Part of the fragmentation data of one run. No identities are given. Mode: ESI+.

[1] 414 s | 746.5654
#Peak m/z, I(rel)
184.0732, 100
185.0784, 3
247.2460, 3
265.2488, 5
308.2959, 5
339.2900, 10
603.5374, 14
604.5405, 8
605.5496, 86
606.5566, 34
607.5598, 7
744.5659, 3

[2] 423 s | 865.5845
#Peak m/z, I(rel)
95.0852, 3
109.1028, 3
146.9824, 3
265.2553, 5
267.2664, 5
341.3078, 4
603.5293, 9
604.5379, 4
605.4451, 3
605.5505, 100
606.5540, 48
607.5587, 11
608.5646, 3
808.5734, 4

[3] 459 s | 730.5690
#Peak m/z, I(rel)
97.1016, 3
109.0973, 2
111.1173, 2
184.0734, 100
185.0766, 5
307.2909, 2
308.2942, 3
337.2730, 12
339.2888, 3
589.5540, 19
590.5610, 6
591.5339, 4
603.5333, 10
604.5368, 6

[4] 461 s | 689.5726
#Peak m/z, I(rel)
95.0838, 6
155.1436, 3
184.0741, 13
411.3499, 15
412.3510, 10
413.3549, 5
433.3274, 6
439.3709, 6
523.4750, 6
545.4599, 5
551.4991, 5
552.5131, 4
689.5700, 100

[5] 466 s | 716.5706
#Peak m/z, I(rel)
149.1348, 10
184.0757, 24
293.2778, 10
325.2756, 12
339.2903, 100
340.2974, 23
353.3078, 20
378.2781, 16
411.3446, 13
433.3184, 12
575.5243, 15
577.5191, 23
578.5220, 13
579.5295, 18

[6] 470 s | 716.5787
#Peak m/z, I(rel)
184.0742, 43
293.2836, 12
339.2906, 100
340.2894, 25
353.3047, 15
378.2811, 13
411.3492, 14
433.3310, 12
459.3451, 11
575.5051, 12
577.5196, 34
578.5157, 12
579.5296, 22
716.5893, 77

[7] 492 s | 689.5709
#Peak m/z, I(rel)
127.1125, 3
184.0735, 11
211.2071, 3
239.2357, 4
411.3467, 18
412.3472, 5
413.3518, 4
433.3308, 7
439.3794, 6
440.3811, 4
523.4721, 5
545.4576, 3
573.4866, 3
689.5699, 100

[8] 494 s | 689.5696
#Peak m/z, I(rel)
127.1130, 4
184.0726, 7
239.2387, 4
411.3463, 17
412.3517, 8
413.3512, 3
433.3299, 5
439.3806, 4
461.3624, 3
523.4747, 5
545.4493, 3
551.5010, 5
573.4853, 4
689.5707, 100

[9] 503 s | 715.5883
#Peak m/z, I(rel)
109.1023, 4
184.0731, 20
325.2749, 6
339.2886, 37
340.2939, 7
378.2731, 6
411.3501, 10
412.3502, 5
433.3280, 4
571.4686, 4
575.5430, 5
577.5191, 13
579.5364, 11
715.5864, 100

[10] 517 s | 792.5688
#Peak m/z, I(rel)
184.0736, 60
185.0770, 17
186.0778, 12
265.2527, 6
267.2689, 4
339.2911, 5
341.3045, 6
352.2844, 6
604.5352, 5
605.5511, 100
606.5546, 47
607.5544, 9
788.6069, 4
789.6066, 5

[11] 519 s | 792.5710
#Peak m/z, I(rel)
184.0736, 54
185.0767, 15
186.0778, 10
265.2523, 5
267.2710, 3
339.2902, 5
341.3054, 6
352.2839, 5
604.5375, 5
605.5504, 100
606.5550, 42
607.5577, 9
788.6093, 3
789.6111, 4

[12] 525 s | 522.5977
#Peak m/z, I(rel)
184.0738, 3
270.3122, 5
522.5973, 100

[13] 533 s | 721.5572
#Peak m/z, I(rel)
184.0731, 100
185.0758, 7
239.2379, 6
267.2736, 5
282.2808, 5
310.3053, 5
341.3038, 4
577.5240, 14
578.5202, 8
579.5361, 72
580.5420, 21
581.5333, 7
718.5816, 11
719.5787, 5

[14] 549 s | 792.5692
#Peak m/z, I(rel)
184.0735, 39
185.0767, 11
186.0786, 6
265.2527, 5
267.2687, 4
339.2894, 4
341.3072, 6
352.2845, 7
353.2898, 2
605.5516, 100
606.5551, 46
607.5577, 8
788.6089, 2
789.6067, 3

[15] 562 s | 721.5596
#Peak m/z, I(rel)
124.9991, 2
184.0737, 100
185.0761, 6
186.0779, 1
239.2362, 2
282.2794, 2
577.5204, 3
578.5236, 2
579.5356, 23
580.5394, 10
581.5427, 3
718.5795, 8
719.5763, 4

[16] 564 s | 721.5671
#Peak m/z, I(rel)
124.9995, 2
184.0734, 100
185.0767, 9
186.0765, 1
239.2352, 2
282.2782, 2
310.3123, 1
577.5242, 4
578.5434, 1
579.5350, 21
580.5399, 10
581.5433, 3
718.5772, 10
719.5856, 5

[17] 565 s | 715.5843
#Peak m/z, I(rel)
184.0737, 93
185.0772, 4
265.2510, 3
339.2899, 8
411.3470, 10
412.3515, 6
433.3289, 5
437.3605, 3
543.4364, 3
549.4897, 3
575.5085, 4
577.5202, 6
579.5365, 10
715.5847, 100

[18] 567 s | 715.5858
#Peak m/z, I(rel)
184.0735, 100
185.0756, 4
339.2889, 11
411.3526, 7
412.3513, 4
433.3297, 7
437.3622, 3
465.3947, 3
493.4274, 2
521.4564, 2
575.5062, 4
577.5214, 6
579.5322, 9
715.5851, 99

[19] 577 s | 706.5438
#Peak m/z, I(rel)
184.0734, 100
185.0760, 5
265.2498, 4
411.3478, 40
412.3524, 5
437.3668, 17
465.3937, 14
466.3965, 3
493.4297, 10
521.4583, 13
549.4925, 12
563.5418, 9
577.5184, 6
706.5423, 5

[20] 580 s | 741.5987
#Peak m/z, I(rel)
124.9997, 1
184.0735, 100
185.0769, 4
265.2531, 3
267.2678, 2
308.2958, 3
310.3100, 1
339.2906, 2
341.3082, 2
504.3431, 1
603.5372, 2
605.5508, 71
606.5550, 9
741.6063, 1

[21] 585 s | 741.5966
#Peak m/z, I(rel)
95.0864, 1
109.1015, 2
124.9999, 1
184.0735, 100
185.0758, 4
265.2525, 4
267.2691, 3
308.2963, 3
339.2899, 3
341.3061, 2
603.5356, 3
605.5511, 80
606.5537, 10
741.6015, 1

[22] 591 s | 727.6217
#Peak m/z, I(rel)
85.1023, 9
184.0735, 100
239.2381, 9
337.2752, 29
339.2883, 17
411.3465, 76
412.3461, 19
439.3842, 13
551.5060, 36
552.5105, 11
589.5536, 65
590.5571, 22
603.5389, 28
604.5377, 17

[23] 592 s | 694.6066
#Peak m/z, I(rel)
411.3460, 42
412.3504, 13
435.3400, 6
437.3600, 21
439.3818, 8
465.4001, 22
493.4260, 8
521.4580, 15
549.4849, 12
550.4925, 9
577.5209, 11
690.5722, 9
691.5756, 100
692.5806, 25

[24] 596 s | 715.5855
#Peak m/z, I(rel)
184.0733, 35
339.2894, 5
411.3473, 12
412.3479, 4
433.3289, 6
437.3663, 5
439.3779, 3
459.3478, 3
551.4973, 3
575.5040, 5
576.5118, 3
577.5225, 7
579.5342, 7
715.5862, 100

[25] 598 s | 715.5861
#Peak m/z, I(rel)
184.0737, 41
185.0767, 3
339.2899, 4
411.3485, 11
412.3505, 3
433.3273, 5
437.3600, 5
459.3449, 3
549.4904, 3
551.5048, 2
575.5027, 4
577.5258, 5
579.5356, 8
715.5854, 100

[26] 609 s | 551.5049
#Peak m/z, I(rel)
83.0798, 5
85.1018, 12
95.0879, 8
97.1025, 5
109.1024, 5
137.1354, 5
239.2379, 18
282.2786, 11
313.2900, 7
549.4911, 5
551.5031, 100

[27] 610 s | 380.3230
#Peak m/z, I(rel)
86.0981, 4
96.0807, 1
125.0002, 15
184.0220, 1
184.0738, 100
185.0766, 5
236.1929, 2
236.2377, 74
237.2070, 1
237.2416, 11
264.2679, 6
265.2746, 2
340.3559, 3

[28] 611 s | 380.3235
#Peak m/z, I(rel)
82.0681, 3
86.0975, 4
96.0824, 1
104.1088, 3
125.0008, 14
184.0736, 100
185.0754, 6
236.1855, 1
236.2374, 63
237.2392, 9
264.2691, 6
265.2680, 2
340.3611, 4
341.3570, 1

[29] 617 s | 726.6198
#Peak m/z, I(rel)
95.0871, 5
184.0733, 100
185.0761, 7
236.2337, 11
239.2376, 5
383.3145, 8
411.3470, 51
412.3531, 13
437.3689, 6
439.3811, 10
551.5065, 21
552.5069, 8
577.5156, 6
589.5571, 4

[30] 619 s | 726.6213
#Peak m/z, I(rel)
125.0004, 5
184.0739, 100
185.0806, 7
236.2372, 9
383.3149, 5
384.3199, 5
411.3476, 63
412.3515, 17
437.3644, 11
551.5042, 27
552.5101, 9
553.5098, 5
577.5212, 9
589.5549, 8

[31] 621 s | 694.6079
#Peak m/z, I(rel)
95.0868, 9
265.2516, 21
411.3481, 100
412.3528, 30
435.3354, 8
437.3646, 54
438.3643, 18
465.3897, 11
549.4878, 14
577.5220, 45
578.5253, 18
691.5748, 100
692.5791, 22
694.6081, 13

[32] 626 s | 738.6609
#Peak m/z, I(rel)
184.0728, 100
185.0740, 10
236.2406, 9
411.3458, 33
412.3528, 15
437.3619, 34
438.3690, 22
439.3732, 35
463.3828, 11
491.4065, 11
547.4758, 18
551.5060, 13
601.5201, 13
603.5381, 23

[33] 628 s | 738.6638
#Peak m/z, I(rel)
184.0736, 100
411.3464, 38
412.3517, 17
437.3636, 48
438.3683, 17
439.3816, 25
463.3756, 9
491.4072, 9
547.4673, 9
551.4991, 17
575.5048, 10
578.5200, 8
601.5197, 9
603.5321, 15

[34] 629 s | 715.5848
#Peak m/z, I(rel)
184.0735, 45
185.0772, 3
236.2392, 4
339.2887, 3
411.3467, 18
412.3500, 5
433.3308, 5
437.3623, 8
439.3692, 4
459.3449, 3
551.5023, 4
575.5042, 3
577.5179, 9
715.5853, 100

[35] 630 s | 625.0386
#Peak m/z, I(rel)
393.9709, 2
413.9771, 1
415.9736, 1
455.9870, 2
475.9935, 2
477.9896, 4
540.0063, 10
541.0088, 1
558.0172, 4
622.0289, 100
623.0320, 17

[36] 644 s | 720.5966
#Peak m/z, I(rel)
95.0888, 4
135.1135, 4
184.0735, 100
185.0773, 6
265.2505, 3
437.3624, 7
439.3758, 7
440.3815, 4
577.5536, 7
578.5325, 4
579.5380, 4
717.5911, 18
718.5856, 4
720.5979, 10

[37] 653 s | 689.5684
#Peak m/z, I(rel)
109.1039, 5
265.2517, 8
383.3081, 5
411.3475, 30
412.3521, 11
433.3254, 8
437.3618, 17
439.3833, 6
549.4932, 4
551.5013, 5
573.4891, 5
577.5184, 16
686.6436, 4
689.5698, 100

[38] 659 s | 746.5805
#Peak m/z, I(rel)
184.0733, 100
185.0753, 4
265.2533, 3
341.3093, 2
411.3579, 3
437.3717, 3
601.5145, 3
603.5355, 4
605.5516, 31
606.5549, 13
607.5555, 3
743.5758, 2
743.6145, 4
744.6168, 2

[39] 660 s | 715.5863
#Peak m/z, I(rel)
184.0746, 19
265.2536, 5
411.3383, 5
412.3502, 5
433.3322, 7
437.3641, 13
438.3639, 4
439.3745, 5
459.3480, 6
577.5203, 8
603.5402, 6
715.5852, 100

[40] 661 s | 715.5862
#Peak m/z, I(rel)
184.0727, 24
265.2537, 7
411.3482, 8
412.3554, 10
437.3647, 13
438.3693, 8
439.3760, 8
459.3482, 6
575.5069, 5
577.5295, 14
578.5195, 7
579.5473, 4
715.5840, 100

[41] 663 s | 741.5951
#Peak m/z, I(rel)
95.0847, 6
99.0832, 7
111.1183, 6
184.0741, 76
267.2673, 6
411.3444, 6
437.3674, 14
438.3645, 7
439.3831, 10
465.3981, 10
599.5182, 6
603.5341, 11
605.5526, 23
741.6011, 100

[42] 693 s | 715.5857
#Peak m/z, I(rel)
184.0722, 7
409.3354, 7
411.3458, 9
433.3253, 7
434.3384, 5
605.5195, 5
715.5849, 100

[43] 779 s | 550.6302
#Peak m/z, I(rel)
548.5804, 7
550.6296, 100

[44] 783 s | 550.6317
#Peak m/z, I(rel)
548.5697, 9
550.6299, 100

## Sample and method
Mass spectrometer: maXis
Study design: Untargeted LC-MS/MS metabolomics of non-fermented liquid foods and beverages such as sauces, juices, milks and sodas, from the Global FoodOmics project. Samples are ethanol extracts of diverse food items, with blanks and a standard mix as controls.
Run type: blank
Method: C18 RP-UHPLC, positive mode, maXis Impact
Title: GFOP - Food - Plate8 normalLQ
MassIVE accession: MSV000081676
